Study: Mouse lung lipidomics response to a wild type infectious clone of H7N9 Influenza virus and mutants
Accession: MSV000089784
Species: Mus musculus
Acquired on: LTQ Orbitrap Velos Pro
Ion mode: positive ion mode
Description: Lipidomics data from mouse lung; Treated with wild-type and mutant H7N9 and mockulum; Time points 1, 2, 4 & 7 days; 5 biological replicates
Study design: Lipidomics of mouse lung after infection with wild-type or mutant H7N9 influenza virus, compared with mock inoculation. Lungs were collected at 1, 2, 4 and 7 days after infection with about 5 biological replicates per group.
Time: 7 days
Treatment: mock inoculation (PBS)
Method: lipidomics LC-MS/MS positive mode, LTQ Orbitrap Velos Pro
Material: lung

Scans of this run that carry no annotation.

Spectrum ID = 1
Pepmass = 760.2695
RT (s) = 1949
#Peak m/z  Height
743.4819  4
742.6118  12
741.6047  6
701.4700  4
700.6046  4
699.9890  3
662.5557  3
635.5732  4
619.7326  3
618.7502  3
576.1992  3
575.5400  28
505.1432  14
504.0964  10
503.0424  9
476.3456  3
473.2635  5
445.1302  3
431.1417  6
430.0649  4
429.0493  3
371.1476  5
355.0784  6
282.9865  3
281.9826  4
280.9581  9
184.9354  4
183.9571  100
END

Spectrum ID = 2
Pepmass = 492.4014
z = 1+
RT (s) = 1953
#Peak m/z  Height
475.3680  2
474.4175  4
447.3557  100
288.9605  2
270.1891  12
END

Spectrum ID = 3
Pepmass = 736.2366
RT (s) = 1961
#Peak m/z  Height
719.7253  6
718.6489  10
717.8026  10
692.4335  4
691.5173  4
678.6262  3
676.0176  6
673.4829  10
663.0201  3
655.5591  4
638.6429  3
637.5541  3
600.6826  3
595.6205  3
551.5424  17
525.3458  3
479.2882  7
451.2461  4
449.0894  6
447.1264  8
433.0846  4
432.1619  4
431.1721  4
373.1017  4
359.0785  3
358.1091  5
184.9598  17
183.9931  100
END

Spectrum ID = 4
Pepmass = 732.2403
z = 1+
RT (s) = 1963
#Peak m/z  Height
715.6868  8
669.1819  62
668.0541  9
653.2299  12
521.1757  10
465.2092  6
447.0856  77
446.1255  26
445.1403  36
431.0937  100
430.0973  44
429.1483  45
373.1524  43
372.0830  28
371.0981  38
357.1707  26
356.0639  18
355.1554  17
299.1768  11
297.0350  8
283.0695  12
281.0599  8
224.9919  14
224.0076  7
223.1001  25
209.0552  7
207.0121  14
183.9992  82
END

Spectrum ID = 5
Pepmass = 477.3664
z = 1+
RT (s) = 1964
#Peak m/z  Height
469.9781  4
460.2052  100
459.3879  94
445.5177  11
441.5246  5
432.3432  78
431.3696  17
419.3195  11
417.4390  23
414.3135  11
403.2757  9
401.2912  5
389.4269  5
386.4613  6
378.4432  5
370.1979  47
369.4493  5
356.1823  4
341.2925  6
337.1402  4
335.3725  8
331.2199  6
329.8044  4
296.1827  6
222.1257  4
221.1910  11
211.1014  4
109.1331  4
END

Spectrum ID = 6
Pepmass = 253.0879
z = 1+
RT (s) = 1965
#Peak m/z  Height
235.1858  100
225.0817  3
217.1879  27
211.7883  6
211.0610  100
209.1308  9
207.2250  16
197.1949  9
195.9003  3
194.9957  70
193.1146  11
189.1954  2
181.1434  2
179.0542  5
178.1967  3
174.9432  4
169.0937  8
153.1890  2
151.1142  7
147.1215  3
141.1026  3
139.1437  3
137.1783  4
133.1062  4
127.1367  3
123.1530  4
115.0778  5
END

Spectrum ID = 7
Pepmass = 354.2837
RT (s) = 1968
#Peak m/z  Height
337.2261  31
336.2953  12
309.2496  4
266.9906  8
175.0566  77
103.0652  100
END

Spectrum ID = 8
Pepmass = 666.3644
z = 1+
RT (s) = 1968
#Peak m/z  Height
621.3071  100
565.2444  10
509.1822  39
453.1205  7
433.1525  6
335.1751  10
279.1130  10
271.2039  7
223.0508  4
END

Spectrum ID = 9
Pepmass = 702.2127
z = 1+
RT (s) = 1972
#Peak m/z  Height
685.6328  45
684.6500  37
683.8517  19
670.4861  13
668.2085  11
667.0692  90
643.1799  18
639.3950  15
628.4142  15
615.3267  17
604.5699  19
602.3838  9
570.4662  10
558.2969  8
519.0814  12
517.5521  11
503.4320  8
445.0906  100
429.1234  48
371.0944  52
355.0172  44
341.0525  19
315.1077  17
297.1311  22
281.0471  24
267.0076  8
223.0872  21
207.0066  13
END

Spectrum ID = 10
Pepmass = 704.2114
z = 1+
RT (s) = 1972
#Peak m/z  Height
687.4726  30
686.6585  68
685.7446  57
669.1411  100
646.5349  17
644.5704  16
642.5685  19
606.5215  15
563.6709  46
519.5415  26
503.4595  24
466.4660  14
447.2051  64
445.1669  52
431.0756  22
430.1108  25
429.1353  18
394.3881  15
373.1723  49
372.1749  26
371.1582  18
356.9983  14
355.1279  18
328.2670  14
223.1545  20
208.0194  13
185.0599  18
184.0325  78
END

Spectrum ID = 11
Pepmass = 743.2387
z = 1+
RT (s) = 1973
#Peak m/z  Height
725.6979  83
724.8994  65
708.8888  27
699.4783  28
698.4546  25
685.7783  20
684.5461  38
683.3759  100
680.5787  23
665.6078  15
655.9698  28
645.6314  19
644.5826  32
639.5028  19
613.5745  40
611.5199  19
602.5343  42
600.6294  21
571.5742  50
570.5012  91
569.4661  29
549.3010  39
548.5691  17
525.3438  16
459.3220  22
433.2199  41
431.2961  16
194.9290  30
END

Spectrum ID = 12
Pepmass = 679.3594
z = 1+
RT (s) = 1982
#Peak m/z  Height
662.4742  62
661.4848  100
660.5947  20
656.6140  6
647.9262  11
643.5983  8
642.9866  11
634.6605  11
633.5629  6
623.7826  6
622.4862  7
621.6545  9
620.6411  13
619.6414  14
618.6305  8
615.8843  8
605.4720  7
593.4708  7
584.9468  6
575.2532  60
563.6711  6
559.5144  7
547.4788  8
498.2681  6
493.8994  6
485.4866  6
373.3771  6
184.0738  7
END

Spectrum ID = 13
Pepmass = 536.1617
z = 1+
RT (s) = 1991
#Peak m/z  Height
417.8547  6
415.0342  14
359.0266  13
355.0706  2
344.9745  37
341.0168  7
326.9635  9
299.0602  100
283.0287  3
281.0497  81
239.0937  6
225.0417  11
223.0623  8
221.0832  14
167.0545  16
149.0441  72
147.0649  5
END

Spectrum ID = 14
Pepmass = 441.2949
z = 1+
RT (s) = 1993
#Peak m/z  Height
424.2999  9
423.2702  38
405.2836  4
396.4282  14
395.4504  7
385.2963  100
384.4261  22
383.3040  5
382.3230  5
381.1323  12
378.2329  6
353.2003  3
341.3246  3
338.0669  3
327.1064  4
315.2023  11
311.2559  6
309.1741  3
301.2996  8
299.2239  2
287.2950  5
283.2270  18
269.1875  22
267.2122  4
213.2188  3
129.0107  10
END

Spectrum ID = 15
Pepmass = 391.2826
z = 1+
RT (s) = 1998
#Peak m/z  Height
373.2408  10
279.8538  2
279.0750  100
261.0974  21
233.1587  2
166.9281  20
148.9529  95
113.0828  36
END

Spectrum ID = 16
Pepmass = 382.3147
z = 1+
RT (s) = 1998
#Peak m/z  Height
382.3145  16
363.4059  4
345.7014  4
341.2338  4
330.3264  4
325.7218  4
321.9984  4
187.8028  4
145.9914  4
106.9297  4
103.0749  100
100.1108  8
END

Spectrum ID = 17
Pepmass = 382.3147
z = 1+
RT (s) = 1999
#Peak m/z  Height
365.2689  8
364.3471  32
347.2285  5
346.3973  4
337.2711  31
327.1768  3
324.3578  3
322.2284  5
319.2494  3
268.1408  2
175.0534  50
174.2252  2
103.0515  100
100.1305  3
END

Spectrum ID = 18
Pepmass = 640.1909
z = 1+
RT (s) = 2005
#Peak m/z  Height
623.4391  25
622.4252  34
621.4343  36
595.7841  20
594.9838  85
584.2744  32
583.3664  100
582.7305  41
581.5319  21
580.3680  13
579.3191  13
577.4264  29
576.5737  22
564.4791  11
559.5176  20
535.3107  18
510.3572  8
503.2348  14
455.3546  38
373.0459  10
371.1400  55
355.1486  38
341.3687  13
299.7340  8
299.0608  21
297.0088  63
280.9962  68
184.0615  8
END

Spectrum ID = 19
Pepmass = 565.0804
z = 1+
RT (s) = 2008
#Peak m/z  Height
548.6437  11
547.4847  28
546.5714  19
533.4247  3
529.4290  5
528.3975  4
520.4813  2
519.5789  2
518.5956  2
509.3346  29
507.3904  6
505.4413  12
504.4124  9
501.6040  3
477.1462  5
467.3311  4
459.6559  3
435.3617  3
423.4276  4
371.0362  100
369.2988  2
343.2256  2
335.2043  3
253.1576  3
241.2297  5
163.1939  2
END

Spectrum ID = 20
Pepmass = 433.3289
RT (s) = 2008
#Peak m/z  Height
377.0728  2
363.0205  2
313.2739  3
244.9935  4
210.9489  12
208.9523  7
149.0227  19
98.9838  100
END

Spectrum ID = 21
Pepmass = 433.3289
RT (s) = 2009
#Peak m/z  Height
416.2540  21
415.3023  57
388.4048  17
387.4243  6
377.1741  18
375.3039  6
373.3200  7
370.3452  10
345.0706  12
344.0287  8
323.9156  6
322.8897  66
320.9230  100
319.0396  13
307.1348  51
293.1060  92
289.0474  69
279.2070  8
275.1137  83
239.1118  6
210.9108  9
208.9984  7
167.1098  7
148.9869  14
141.0968  56
127.0410  50
85.0867  30
83.1039  8
END

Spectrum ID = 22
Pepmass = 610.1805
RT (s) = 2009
#Peak m/z  Height
489.0525  3
418.9944  3
415.0351  9
400.9825  7
355.0682  100
299.0603  14
285.0085  11
281.0497  10
239.0938  10
221.0832  20
149.0441  9
END

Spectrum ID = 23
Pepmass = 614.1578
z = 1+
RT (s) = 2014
#Peak m/z  Height
597.3264  100
596.7158  57
595.7333  18
579.4778  5
578.5911  7
569.4963  7
556.4497  5
554.5313  6
551.4368  14
515.3281  5
461.3884  5
415.3522  8
375.1566  6
373.0482  31
371.1986  15
359.0388  16
358.0667  7
357.0346  37
356.0180  7
355.0658  12
300.2354  6
298.9707  21
298.2029  6
297.1190  17
295.1122  6
283.0667  21
282.0073  10
280.9851  23
END

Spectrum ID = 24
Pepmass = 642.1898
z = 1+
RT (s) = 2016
#Peak m/z  Height
625.5211  18
624.5641  69
623.5723  24
607.5302  24
597.1956  100
583.4869  14
581.3976  12
579.5350  26
578.7197  22
568.5337  10
560.5464  17
556.8699  13
543.6119  16
457.3630  13
421.4446  10
373.1421  15
372.2488  29
371.1658  11
357.1034  32
356.4268  12
355.2682  22
309.2578  17
299.0824  39
298.1422  12
297.1447  28
283.1408  28
282.1233  10
281.0576  27
END

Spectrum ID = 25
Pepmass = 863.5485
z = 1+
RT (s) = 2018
#Peak m/z  Height
846.6772  22
845.6117  81
828.4629  15
827.4817  19
825.7427  14
820.7312  19
815.4988  19
805.6895  12
804.5598  21
803.6987  42
786.6998  18
776.7084  100
765.7490  13
754.5499  10
733.6145  15
678.6793  97
677.7955  23
656.7142  17
631.5477  12
620.6895  10
579.4429  12
578.6680  15
552.2733  10
535.6039  15
533.5151  10
474.2904  11
467.4723  15
325.2182  16
END

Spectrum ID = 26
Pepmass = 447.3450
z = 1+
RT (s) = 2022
#Peak m/z  Height
431.1037  48
430.1334  3
429.2980  14
402.3017  3
389.2729  2
387.4456  4
384.3293  3
307.1704  40
289.1267  100
167.1201  3
148.9200  7
141.0824  65
99.1102  18
END

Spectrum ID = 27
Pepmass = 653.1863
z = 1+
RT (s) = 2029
#Peak m/z  Height
637.1386  22
636.2595  23
635.2035  71
608.5616  12
607.6652  15
597.2677  39
595.5043  10
593.4705  16
590.6578  8
589.6038  22
555.4814  8
523.3829  13
468.3239  40
467.5206  9
465.3203  10
449.3491  9
447.1762  100
391.1606  53
387.3729  18
383.2231  11
369.2227  10
357.2026  11
342.3721  16
339.3498  7
263.2416  7
213.0594  7
195.1116  11
184.0284  13
END

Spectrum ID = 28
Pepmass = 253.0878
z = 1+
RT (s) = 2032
#Peak m/z  Height
235.8661  10
235.1796  98
225.1549  3
223.8774  2
217.2168  24
211.8811  3
210.9902  100
209.1477  6
197.1853  4
196.2072  2
195.0543  66
194.0692  3
193.0505  9
177.0736  6
173.1054  3
169.0532  8
167.0892  3
155.8343  3
139.0685  3
133.1460  4
123.1604  10
111.1326  5
95.1198  5
83.0361  3
END

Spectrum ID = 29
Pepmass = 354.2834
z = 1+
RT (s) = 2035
#Peak m/z  Height
337.2030  31
336.3855  8
309.1811  3
267.0187  3
175.0136  70
103.0272  100
END

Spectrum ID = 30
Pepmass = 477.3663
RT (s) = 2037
#Peak m/z  Height
460.2126  56
459.3875  50
444.2889  4
441.3750  27
432.3687  100
431.3879  19
421.2931  4
419.3499  4
417.4401  5
414.1693  4
413.2654  3
409.1461  3
403.3470  4
397.2482  3
396.3365  2
370.1438  13
369.3997  6
361.3267  3
357.7351  3
347.1950  4
343.1926  4
307.2924  2
295.9473  3
293.2578  4
289.2092  3
167.0455  2
154.9846  2
109.1106  2
END

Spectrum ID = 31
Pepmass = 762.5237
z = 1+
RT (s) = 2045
#Peak m/z  Height
744.7395  7
621.5933  12
577.5978  100
399.2979  4
184.0846  11
END

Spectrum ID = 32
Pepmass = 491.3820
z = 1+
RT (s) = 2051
#Peak m/z  Height
482.7898  10
474.3846  8
473.4456  100
455.4785  15
449.3137  8
446.4214  33
445.3433  9
440.0627  4
435.4698  10
434.4419  4
433.3614  12
431.2771  18
428.3326  12
420.5129  4
415.7126  9
405.1328  5
403.1414  12
402.0612  7
391.3737  5
390.2902  4
389.4305  8
375.4149  4
345.6757  6
335.4012  4
279.1809  6
267.2710  5
255.1665  5
123.0912  5
END

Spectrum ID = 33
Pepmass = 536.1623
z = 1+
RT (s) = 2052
#Peak m/z  Height
417.8550  6
415.0344  10
359.0269  13
358.8416  2
355.0690  3
344.9744  36
341.0162  8
326.9634  11
299.0602  100
283.0283  4
281.0497  81
239.0933  5
225.0417  10
223.0625  8
221.0832  14
167.0545  17
149.0441  74
147.0649  6
95.0852  3
END

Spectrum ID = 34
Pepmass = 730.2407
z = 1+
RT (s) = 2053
#Peak m/z  Height
725.9941  5
660.4806  5
599.7761  5
589.4784  18
551.1808  5
517.3008  5
452.3216  6
354.9694  5
316.1943  6
279.8941  5
277.2153  15
275.9102  6
195.0023  12
184.0722  100
164.9021  5
END

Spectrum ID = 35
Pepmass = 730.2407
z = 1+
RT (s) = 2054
#Peak m/z  Height
713.6278  31
712.5614  52
711.7206  23
687.4768  7
686.5591  6
685.4884  7
671.5924  14
670.5272  24
667.0458  21
643.3939  14
636.3855  7
633.3733  8
632.6407  18
609.3028  8
589.5066  100
545.5140  13
519.2021  21
503.1360  8
445.1776  89
429.1610  65
371.0569  84
367.3370  10
355.1310  56
297.1241  11
281.0919  23
223.0468  25
206.9906  8
183.9796  38
END

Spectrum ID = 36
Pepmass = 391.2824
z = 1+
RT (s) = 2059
#Peak m/z  Height
373.3017  8
279.7200  6
279.0958  90
261.0745  23
260.1485  2
233.1674  2
166.9699  20
148.9639  100
113.1024  32
END

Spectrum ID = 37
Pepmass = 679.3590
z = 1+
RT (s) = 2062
#Peak m/z  Height
662.5587  82
661.5729  100
660.8713  47
644.4982  16
643.6484  24
634.6325  35
633.7219  15
623.4796  16
621.4980  26
619.3916  34
618.7111  20
616.6975  23
615.7006  25
601.8898  18
597.6658  15
591.4910  14
581.6158  17
580.4021  26
577.5403  20
569.7122  16
563.5061  13
545.4584  13
521.5078  23
505.4847  16
494.5402  27
493.5585  16
395.3251  30
299.2333  13
END

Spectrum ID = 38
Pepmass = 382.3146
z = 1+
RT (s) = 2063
#Peak m/z  Height
365.2434  8
364.3447  32
347.2704  3
346.4149  5
337.2816  33
336.3119  4
324.2484  6
323.2490  6
322.0859  9
227.0637  2
175.0570  47
151.1386  2
103.0340  100
END

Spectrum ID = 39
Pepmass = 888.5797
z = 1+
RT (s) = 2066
#Peak m/z  Height
871.7240  13
870.6118  43
857.6934  27
848.8145  7
830.6656  7
829.3254  14
828.6228  21
826.4672  11
814.5466  13
812.9192  8
803.7720  12
801.6221  23
800.5891  51
798.5002  6
790.4816  10
782.4626  6
767.1080  5
764.2030  6
728.5410  6
703.5665  100
671.6440  7
625.6765  9
603.3639  6
590.5098  6
524.3002  12
456.3350  13
455.3142  23
298.0615  8
END

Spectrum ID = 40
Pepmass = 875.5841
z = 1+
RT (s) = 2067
#Peak m/z  Height
859.0317  7
858.1942  12
857.4493  37
839.3611  14
830.5057  31
817.5424  13
815.4620  34
801.5951  8
790.6467  45
789.4554  36
788.5228  23
787.5623  28
774.4907  7
770.5825  19
690.7593  100
689.7560  8
658.4996  8
646.6160  7
643.4927  8
589.4287  8
552.3545  8
545.9451  9
503.2960  7
456.4141  10
455.2875  9
407.2930  9
362.0703  14
219.0948  7
END

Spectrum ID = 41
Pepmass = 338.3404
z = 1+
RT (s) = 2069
#Peak m/z  Height
321.8963  3
321.2799  100
320.2184  25
303.3460  36
302.2656  5
296.3252  6
295.6904  2
293.0937  22
282.3192  5
280.2415  6
278.2032  3
260.2620  3
254.2494  3
240.1848  7
233.2224  3
212.1503  3
207.1884  3
205.2179  3
198.1824  2
195.1889  2
193.1950  3
191.2254  3
184.1712  3
177.1056  4
156.1175  4
153.0784  2
125.1348  4
108.9269  3
END

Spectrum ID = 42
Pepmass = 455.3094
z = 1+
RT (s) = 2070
#Peak m/z  Height
438.3664  29
437.3213  69
435.9836  6
419.6524  7
410.3782  50
409.3286  11
399.2908  8
397.1970  15
396.0295  9
395.1479  36
391.2719  8
381.2720  18
367.2282  7
355.9998  9
351.2578  6
330.4027  6
329.1285  85
325.1677  7
316.1326  7
315.1091  76
311.1995  6
267.2133  11
260.1433  6
199.0597  100
193.1300  6
163.0429  52
151.1095  7
145.0237  7
END

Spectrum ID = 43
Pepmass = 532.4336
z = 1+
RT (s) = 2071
#Peak m/z  Height
487.2945  22
472.8733  7
431.2323  65
421.1692  4
398.7057  4
375.8955  4
375.1700  100
338.2170  3
299.7658  3
289.2720  4
256.2298  3
209.1185  4
165.0889  5
133.0863  4
100.1117  99
END

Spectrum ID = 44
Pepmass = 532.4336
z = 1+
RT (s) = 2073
#Peak m/z  Height
515.4114  30
514.5142  24
497.3451  2
489.0355  2
488.0076  7
487.3026  100
486.3982  3
474.3729  3
472.5264  4
469.3453  11
468.2857  2
451.2639  3
433.3939  35
431.2370  20
411.1668  2
403.3917  3
402.2647  3
339.0750  4
END

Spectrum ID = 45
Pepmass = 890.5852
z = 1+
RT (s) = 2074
#Peak m/z  Height
873.7289  13
872.5834  80
859.6619  29
855.7284  12
845.8230  12
842.5192  33
833.6671  10
832.6420  20
828.7886  15
816.5702  21
805.6807  17
803.7137  38
802.7506  17
802.0229  13
792.6361  16
789.6951  15
788.6511  16
785.6953  10
754.4752  11
739.3618  10
705.7421  100
673.7312  14
651.7201  21
630.5621  10
606.3914  17
586.4821  10
576.6094  10
456.4575  11
END

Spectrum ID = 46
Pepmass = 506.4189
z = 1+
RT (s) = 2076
#Peak m/z  Height
497.6980  6
490.1866  8
489.3347  13
488.3784  42
470.6973  5
462.2709  4
461.3234  100
460.3497  6
448.2368  3
447.2729  6
445.8534  5
443.1536  15
429.1881  2
425.3030  7
419.2101  11
417.1641  3
409.3322  3
408.3623  3
407.4451  3
393.2048  3
380.8305  3
325.1963  3
307.1760  4
251.1823  2
155.1572  13
151.0207  2
141.0884  4
123.0507  4
END

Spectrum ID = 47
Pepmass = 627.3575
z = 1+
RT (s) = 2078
#Peak m/z  Height
610.3789  5
609.5624  13
608.6843  5
582.0161  4
569.4327  7
567.4384  3
564.4469  9
553.4159  5
552.4604  3
551.4670  3
546.5629  4
539.1376  5
534.7184  3
455.1771  3
449.3854  3
442.4012  3
395.4867  3
381.3043  3
371.3588  4
343.2530  5
342.3806  3
341.3078  100
307.3284  3
283.2327  3
269.3102  6
203.2250  4
194.9977  23
185.0649  3
END

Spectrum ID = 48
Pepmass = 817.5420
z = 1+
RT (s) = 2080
#Peak m/z  Height
799.4928  8
778.0187  5
645.4794  13
632.5623  9
600.5041  7
579.2715  10
573.4755  13
530.0267  6
505.2299  76
498.2940  7
487.2206  31
433.3197  7
433.2310  64
425.2623  8
415.2190  23
407.2516  7
354.1073  5
336.1885  11
313.2716  29
262.1897  6
219.1729  26
208.7646  5
195.0016  54
185.0758  17
184.0722  100
176.9908  9
163.1100  8
108.1014  6
END

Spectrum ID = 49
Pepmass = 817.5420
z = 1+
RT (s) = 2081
#Peak m/z  Height
800.5504  15
799.5718  100
798.6313  8
772.5731  11
757.7678  4
744.5132  4
719.6605  5
688.5033  14
646.6212  5
645.5751  42
632.5920  86
631.9747  19
600.6096  27
599.6320  5
576.3818  44
573.5939  32
564.4028  4
506.3475  7
505.3082  59
488.2804  5
487.2844  6
461.1873  5
433.3411  32
425.3481  6
415.3360  5
362.3813  5
219.1936  9
184.0428  10
END

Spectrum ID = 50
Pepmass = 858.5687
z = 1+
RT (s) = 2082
#Peak m/z  Height
835.4583  7
771.4837  69
673.5077  40
651.5305  19
628.7334  7
479.3175  7
468.8106  6
402.2614  6
397.9832  5
375.7112  6
292.7034  7
275.7262  6
207.9968  100
184.0721  47
154.8213  6
120.9658  21
113.9017  5
END

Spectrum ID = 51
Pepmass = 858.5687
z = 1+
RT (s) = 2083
#Peak m/z  Height
841.7576  4
840.6853  17
822.6068  5
802.6775  3
800.0258  4
798.8015  4
771.5895  37
770.7052  2
760.6505  4
675.3104  3
674.4524  4
673.6133  100
672.8019  8
671.5908  6
655.6650  3
651.6135  7
207.9653  6
END
